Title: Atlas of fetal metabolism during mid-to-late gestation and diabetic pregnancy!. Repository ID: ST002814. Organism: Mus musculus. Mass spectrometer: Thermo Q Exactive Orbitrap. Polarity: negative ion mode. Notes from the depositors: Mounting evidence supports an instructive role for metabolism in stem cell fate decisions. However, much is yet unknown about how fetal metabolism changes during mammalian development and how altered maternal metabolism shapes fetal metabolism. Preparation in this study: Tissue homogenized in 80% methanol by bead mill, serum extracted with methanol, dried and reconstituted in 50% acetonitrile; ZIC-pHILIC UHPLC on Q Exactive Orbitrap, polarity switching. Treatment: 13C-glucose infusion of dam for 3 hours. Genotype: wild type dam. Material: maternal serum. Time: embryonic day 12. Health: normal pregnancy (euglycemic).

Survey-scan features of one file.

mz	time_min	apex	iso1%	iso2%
885.546	1.44	2.3e6	58	17
485.388	1.44	1.1e6	-	-
971.569	1.44	1.1e6	67	-
465.302	1.44	6.0e5	-	-
678.294	1.44	4.6e5	-	-
697.288	1.49	2.8e7	37	9
866.552	1.49	3.5e6	47	23
653.298	1.49	3.2e6	36	-
485.164	1.49	2.0e6	31	-
842.552	1.49	1.8e6	46	-
485.252	1.49	1.7e6	-	-
77.478	1.49	1.3e6	-	-
870.584	1.49	1.1e6	65	-
894.583	1.49	9.5e5	58	34
485.233	1.49	8.3e5	127	-
846.583	1.49	8.3e5	44	-
335.151	1.49	7.0e5	-	-
77.589	1.49	4.9e5	-	-
547.143	1.49	4.5e5	-	-
77.477	1.49	3.8e5	-	-
486.570	1.49	3.4e5	-	-
485.280	1.53	3.1e8	32	6
283.263	1.53	1.4e8	20	2
547.280	1.53	8.0e7	33	7
311.167	1.53	4.5e6	18	7
325.183	1.53	4.3e6	21	-
329.247	1.53	2.5e6	26	-
227.236	1.53	2.4e6	-	-
818.552	1.53	2.2e6	55	22
305.247	1.53	1.6e6	-	-
470.255	1.53	1.1e6	29	-
339.198	1.53	1.1e6	-	-
311.294	1.53	1.1e6	25	-
279.280	1.53	9.2e5	-	-
331.263	1.53	9.1e5	27	-
121.321	1.53	7.5e5	-	-
281.301	1.53	7.3e5	-	-
256.278	1.53	5.9e5	-	-
279.357	1.53	5.8e5	-	-
265.147	1.53	5.7e5	-	-
914.524	1.53	5.4e5	-	-
297.279	1.53	5.3e5	-	-
281.374	1.53	4.5e5	-	-
664.416	1.53	3.7e5	-	-
367.357	1.53	3.4e5	-	-
255.232	1.58	4.0e8	17	1
279.232	1.58	1.3e8	19	2
281.247	1.58	8.8e7	21	-
253.216	1.58	2.7e7	17	9
277.216	1.58	1.7e7	22	-
327.231	1.58	1.6e7	25	2
447.132	1.58	1.5e7	21	-
303.232	1.58	9.0e6	23	-
269.248	1.58	3.2e6	17	-
227.165	1.58	3.0e6	17	-
301.216	1.58	2.8e6	22	-
227.212	1.58	2.2e6	-	-
227.292	1.58	1.7e6	-	-
267.232	1.58	1.4e6	-	-
485.405	1.58	1.3e6	29	-
251.200	1.58	1.3e6	-	-
297.152	1.58	1.2e6	-	-
298.237	1.58	1.1e6	-	-
508.471	1.58	1.1e6	44	-
275.200	1.58	9.9e5	-	-
283.214	1.58	9.2e5	-	-
187.096	1.58	9.0e5	-	-
297.243	1.58	8.8e5	-	-
782.546	1.58	7.9e5	45	-
469.247	1.58	7.8e5	-	-
283.318	1.58	6.9e5	-	-
283.139	1.58	6.7e5	-	-
307.263	1.58	6.4e5	-	-
256.192	1.58	6.1e5	-	-
309.278	1.58	4.8e5	-	-
227.182	1.58	4.6e5	-	-
511.471	1.58	3.7e5	-	-
486.393	1.58	3.5e5	-	-
293.176	1.58	3.4e5	-	-
227.200	1.62	3.7e8	15	1
280.263	1.62	2.7e8	20	2
186.112	1.62	1.4e7	10	-
449.148	1.62	9.5e6	22	4
241.216	1.62	3.1e6	20	-
255.121	1.62	1.8e6	-	-
225.185	1.62	1.7e6	-	-
255.272	1.62	1.5e6	-	-
239.164	1.62	1.4e6	-	-
241.180	1.62	1.3e6	-	-
339.227	1.62	1.3e6	18	-
213.184	1.62	1.0e6	-	-
269.211	1.62	9.8e5	-	-
237.148	1.62	9.8e5	-	-
168.988	1.62	9.8e5	-	-
278.198	1.62	8.9e5	-	-
484.988	1.62	8.6e5	-	-
323.269	1.62	8.3e5	-	-
278.264	1.62	8.2e5	-	-
322.237	1.62	8.2e5	-	-
282.279	1.62	7.8e5	-	-
412.188	1.62	7.6e5	-	-
281.196	1.62	6.3e5	-	-
223.169	1.62	6.1e5	-	-
239.200	1.62	6.1e5	-	-
249.185	1.62	5.9e5	-	-
270.207	1.62	5.5e5	-	-
308.294	1.62	5.4e5	-	-
283.311	1.62	5.0e5	-	-
256.190	1.62	4.9e5	-	-
483.439	1.62	4.6e5	-	-
536.502	1.62	4.5e5	-	-
283.133	1.62	4.4e5	-	-
918.569	1.62	3.7e5	-	-
844.562	1.62	3.7e5	-	-
295.226	1.62	3.4e5	-	-
278.248	1.67	1.2e8	18	1
296.258	1.67	6.8e7	20	2
294.242	1.67	2.5e7	17	-
254.248	1.67	1.1e7	21	-
292.227	1.67	8.1e6	23	-
276.232	1.67	6.0e6	21	-
385.177	1.67	5.8e6	22	4
199.169	1.67	4.4e6	13	-
205.158	1.67	4.0e6	17	-
227.163	1.67	3.3e6	16	-
401.159	1.67	2.9e6	25	-
385.164	1.67	2.8e6	-	-
265.107	1.67	2.7e6	15	-
227.111	1.67	2.0e6	15	-
280.279	1.67	1.9e6	-	-
324.253	1.67	1.9e6	25	-
340.248	1.67	1.8e6	18	-
280.318	1.67	1.5e6	-	-
280.276	1.67	1.3e6	-	-
280.141	1.67	1.3e6	-	-
269.139	1.67	1.3e6	-	-
373.233	1.67	1.1e6	-	-
197.153	1.67	1.0e6	-	-
185.153	1.67	9.7e5	-	-
283.211	1.67	9.5e5	-	-
271.227	1.67	9.5e5	-	-
208.133	1.67	7.0e5	-	-
280.284	1.67	6.2e5	-	-
70.066	1.67	5.9e5	-	-
306.206	1.67	5.8e5	-	-
290.212	1.67	5.5e5	-	-
355.222	1.67	5.0e5	-	-
403.187	1.67	4.9e5	-	-
780.530	1.67	4.9e5	-	-
299.258	1.67	4.8e5	-	-
195.138	1.67	4.7e5	-	-
209.117	1.67	4.6e5	-	-
357.238	1.67	4.6e5	-	-
227.246	1.67	4.5e5	-	-
103.002	1.67	4.3e5	-	-
182.153	1.67	4.2e5	-	-
243.195	1.67	4.2e5	-	-
255.289	1.67	4.2e5	-	-
390.248	1.67	4.1e5	-	-
341.279	1.67	3.9e5	-	-
339.264	1.67	3.4e5	-	-
310.238	1.71	6.4e6	19	-
312.253	1.71	6.2e6	19	-
314.269	1.71	5.2e6	19	-
342.263	1.71	3.3e6	21	-
308.222	1.71	2.3e6	23	-
355.166	1.71	2.2e6	19	-
211.133	1.71	2.0e6	-	-
171.137	1.71	1.9e6	-	-
198.185	1.71	1.8e6	-	-
253.144	1.71	1.6e6	-	-
280.389	1.71	1.3e6	22	-
226.216	1.71	1.1e6	-	-
226.143	1.71	1.1e6	-	-
213.148	1.71	1.0e6	-	-
524.275	1.71	9.3e5	34	-
169.122	1.71	8.8e5	-	-
187.132	1.71	7.4e5	-	-
184.096	1.71	6.6e5	-	-
145.049	1.71	6.0e5	-	-
210.149	1.71	5.9e5	-	-
326.269	1.71	5.8e5	-	-
183.137	1.71	5.4e5	-	-
278.372	1.71	5.3e5	-	-
278.127	1.71	5.0e5	-	-
227.154	1.71	4.9e5	-	-
619.286	1.71	4.9e5	-	-
278.260	1.71	4.6e5	-	-
296.275	1.71	4.4e5	-	-
157.122	1.76	1.7e7	9	-
417.154	1.76	1.3e7	25	4
604.323	1.76	4.0e6	32	8
628.323	1.76	3.1e6	39	12
326.232	1.76	1.4e6	-	-
201.123	1.76	1.3e6	-	-
480.308	1.76	9.5e5	26	-
324.217	1.76	5.8e5	-	-
332.235	1.76	5.4e5	-	-
500.275	1.76	5.1e5	-	-
280.298	1.76	4.9e5	-	-
323.232	1.76	4.7e5	-	-
280.200	1.76	4.7e5	-	-
227.226	1.76	4.7e5	-	-
313.237	1.76	4.6e5	-	-
149.023	1.76	4.2e5	-	-
255.262	1.76	3.9e5	-	-
415.262	1.76	3.9e5	-	-
330.264	1.76	3.4e5	-	-
156.114	1.76	3.4e5	-	-
556.323	1.81	2.1e7	28	7
584.354	1.81	1.1e7	32	6
580.323	1.81	7.7e6	32	-
328.248	1.81	5.9e6	-	-
155.106	1.81	3.0e6	9	5
582.339	1.81	2.0e6	26	-
321.042	1.81	2.0e6	17	-
280.313	1.81	1.8e6	-	-
452.276	1.81	1.2e6	29	-
278.297	1.81	6.8e5	-	-
184.133	1.81	6.0e5	-	-
155.070	1.81	5.5e5	-	-
437.265	1.81	5.3e5	-	-
341.242	1.81	5.2e5	-	-
433.149	1.81	4.5e5	-	-
196.133	1.81	4.3e5	-	-
182.117	1.81	4.2e5	-	-
554.307	1.81	4.1e5	-	-
193.086	1.81	3.9e5	-	-
198.112	1.81	3.9e5	-	-
433.234	1.81	3.5e5	-	-
578.307	1.81	3.4e5	-	-
233.075	1.85	6.6e6	20	-
170.117	1.85	6.4e6	9	-
148.951	1.85	5.8e6	-	-
143.106	1.85	4.6e6	8	-
199.006	1.85	3.8e6	-	-
467.158	1.85	1.5e6	27	-
409.234	1.85	1.1e6	-	-
99.044	1.85	7.1e5	-	-
280.207	1.85	5.0e5	-	-
255.206	1.85	4.9e5	-	-
185.117	1.85	4.2e5	-	-
255.183	1.85	3.9e5	-	-
224.128	1.85	3.6e5	-	-
345.205	1.90	4.7e6	20	-
361.201	1.90	4.6e6	18	-
239.175	1.90	3.7e6	15	-
431.133	1.90	1.6e6	28	-
343.190	1.90	1.2e6	17	-
465.142	1.90	9.0e5	-	-
389.195	1.90	8.3e5	21	-
253.071	1.90	7.9e5	-	-
359.185	1.90	5.7e5	-	-
431.209	1.90	5.6e5	-	-
156.026	1.90	5.1e5	-	-
129.090	1.94	8.7e6	6	-
232.068	1.94	1.7e6	-	-
187.006	1.94	1.7e6	-	-
227.175	1.94	1.7e6	-	-
171.101	1.94	1.6e6	-	-
415.138	1.94	8.7e5	-	-
142.098	1.94	8.5e5	-	-
159.101	1.94	7.7e5	-	-
141.090	1.94	7.1e5	-	-
213.159	1.94	6.9e5	-	-
156.101	1.94	6.6e5	-	-
285.206	1.94	6.0e5	-	-
344.243	1.94	3.9e5	-	-
145.122	1.94	3.5e5	-	-
199.144	1.99	6.3e7	-	-
115.075	1.99	2.7e7	-	-
129.054	1.99	2.5e7	-	-
190.143	1.99	2.3e7	10	-
254.115	1.99	4.6e6	-	-
172.096	1.99	3.4e6	-	-
352.152	1.99	2.2e6	-	-
172.133	1.99	1.3e6	-	-
200.128	1.99	1.2e6	-	-
288.180	1.99	1.1e6	-	-
271.191	1.99	1.1e6	-	-
237.123	1.99	9.6e5	17	-
127.075	1.99	8.8e5	-	-
347.221	1.99	8.7e5	-	-
377.268	1.99	8.4e5	-	-
153.018	1.99	7.6e5	-	-
157.085	1.99	7.5e5	-	-
257.175	1.99	6.4e5	-	-
240.123	1.99	6.2e5	-	-
185.080	1.99	6.0e5	-	-
242.139	1.99	5.9e5	-	-
283.191	1.99	5.7e5	-	-
311.076	1.99	5.6e5	-	-
214.143	1.99	5.1e5	-	-
378.240	1.99	4.8e5	-	-
145.085	1.99	4.7e5	-	-
297.133	1.99	4.7e5	-	-
267.123	1.99	4.5e5	-	-
169.085	1.99	4.5e5	-	-
281.174	1.99	4.4e5	-	-
135.044	2.03	1.9e7	8	-
299.112	2.03	1.1e6	-	-
283.118	2.03	5.3e5	-	-
216.123	2.03	4.7e5	-	-
112.984	2.08	5.5e6	-	-
192.065	2.08	6.9e5	-	-
103.038	2.13	7.2e5	-	-
131.070	2.13	6.2e5	-	-
172.990	2.18	1.5e7	6	4
190.053	2.18	4.4e5	-	-
148.999	2.23	6.1e6	4	-
101.059	2.23	3.2e6	5	-
115.038	2.23	1.1e6	5	-
179.010	2.23	8.9e5	-	-
665.299	2.23	6.9e5	34	-
178.049	2.28	1.6e6	10	-
121.028	2.47	6.4e5	8	-
99.044	2.47	5.2e5	6	-
188.985	2.53	4.9e6	7	4
166.053	2.53	2.4e6	-	-
125.034	2.53	6.7e5	6	-
117.054	2.58	1.5e6	5	-
87.044	2.63	2.4e6	4	-
188.070	2.68	1.2e6	11	-
87.044	2.78	2.7e6	4	-
166.053	2.83	2.4e6	-	-
202.050	2.83	1.3e6	11	-
242.982	2.83	4.1e5	5	-
87.044	2.94	2.5e6	-	-
85.028	2.94	6.6e5	4	6
103.038	2.99	1.3e6	-	-
166.053	3.10	2.5e6	-	-
111.018	3.10	8.9e5	10	2
217.002	3.15	8.4e5	6	31
204.065	3.20	2.1e6	11	-
261.043	3.31	6.7e5	11	-
212.001	3.53	8.0e6	8	4
87.007	3.53	8.9e5	12	-
73.028	3.58	8.9e5	4	-
218.102	3.69	5.4e5	10	-
103.038	3.75	1.2e7	-	-
166.053	3.80	2.5e6	-	-
166.016	3.86	1.8e6	5	4
103.038	3.91	2.7e7	0	1
104.042	3.91	1.3e6	6	-
112.050	3.91	5.2e5	4	4
326.123	3.91	3.6e5	34	18
89.023	3.97	2.7e6	10	-
181.049	3.97	8.3e5	9	-
92.033	4.07	3.7e6	-	-
164.070	4.07	3.0e6	9	-
292.139	4.07	1.1e6	32	17
103.027	4.07	3.6e5	-	-
89.023	4.12	4.5e7	-	-
183.041	4.12	3.9e5	7	-
111.018	4.18	6.1e5	-	-
201.056	4.18	4.1e5	16	8
135.065	4.23	2.9e6	5	1
166.053	4.23	2.8e6	5	4
89.031	4.23	6.8e5	3	42
89.045	4.23	4.5e5	12	6
89.012	4.23	3.6e5	-	-
89.023	4.28	4.9e7	0	7
92.033	4.28	8.6e6	-	-
187.040	4.28	7.9e5	22	14
160.060	4.28	4.6e5	7	-
90.026	4.33	6.3e6	0	2
91.038	4.33	5.5e5	-	-
135.030	4.44	8.3e5	5	-
89.032	4.44	5.8e5	4	-
89.014	4.44	4.2e5	-	-
193.070	4.49	7.3e6	7	1
130.086	4.54	6.5e6	6	-
90.026	4.54	3.4e6	-	-
94.979	4.54	2.3e6	-	-
116.034	4.54	7.2e5	5	-
152.001	4.54	6.9e5	3	-
169.097	4.54	6.3e5	8	-
196.071	4.54	3.8e5	11	-
197.021	4.54	3.7e5	7	7
128.034	4.59	2.4e6	10	5
103.013	4.64	1.6e6	5	-
119.033	4.64	8.5e5	4	-
146.964	4.80	1.6e6	-	-
148.042	4.86	1.7e6	6	5
310.095	4.86	7.9e5	29	15
155.008	4.86	5.4e5	-	-
116.070	4.86	4.6e5	5	-
373.090	4.86	4.4e5	30	18
178.071	4.86	4.2e5	7	-
103.013	4.91	1.0e6	-	-
187.071	4.91	7.2e5	18	12
267.072	4.96	2.6e6	10	1
278.123	4.96	6.0e5	32	16
341.118	4.96	4.3e5	33	18
235.952	4.96	4.3e5	-	-
146.044	5.01	7.4e5	5	-
203.081	5.12	7.8e6	11	-
189.039	5.12	4.4e5	11	-
373.001	5.17	5.7e5	12	-
124.990	5.22	4.9e6	2	4
